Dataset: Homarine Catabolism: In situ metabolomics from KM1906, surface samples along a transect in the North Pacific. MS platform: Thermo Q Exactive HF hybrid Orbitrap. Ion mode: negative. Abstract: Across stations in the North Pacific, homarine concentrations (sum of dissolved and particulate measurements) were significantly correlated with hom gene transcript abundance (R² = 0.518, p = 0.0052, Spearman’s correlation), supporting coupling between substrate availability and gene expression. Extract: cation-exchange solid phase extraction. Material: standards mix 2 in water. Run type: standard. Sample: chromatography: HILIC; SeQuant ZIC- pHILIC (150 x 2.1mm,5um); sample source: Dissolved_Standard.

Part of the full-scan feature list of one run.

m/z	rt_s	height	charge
174.954	114	6.5e4	-
93.017	114	6.2e4	-
150.001	114	5.6e4	-
131.070	116	1.2e5	-
177.091	116	1.2e5	-
123.055	116	4.7e4	-
275.114	117	2.1e5	-
197.118	117	9.2e4	-
206.046	117	7.3e4	-
341.093	117	6.7e4	-
240.043	118	2.1e5	-
124.018	118	4.9e4	-
147.065	119	2.0e5	-
91.980	119	4.9e4	-
61.036	120	7.4e4	-
327.078	120	6.1e4	-
174.055	121	2.9e5	-
83.013	121	1.1e5	-
129.055	121	9.5e4	-
258.921	121	7.2e4	-
143.071	121	5.6e4	-
233.103	122	3.2e5	-
146.024	122	2.0e5	-
244.119	122	1.5e5	-
144.975	122	8.2e4	-
234.932	122	8.1e4	-
242.176	123	1.0e5	-
135.970	123	9.7e4	-
201.113	124	3.0e5	-
227.070	124	1.3e5	-
215.092	124	3.1e5	-
212.240	124	2.8e5	-
92.049	124	2.7e5	-
212.133	124	2.0e5	-
63.961	124	8.6e4	-
129.091	125	1.6e5	-
157.007	125	8.9e4	-
213.113	126	1.3e5	-
131.034	126	1.1e5	-
174.954	126	5.9e4	-
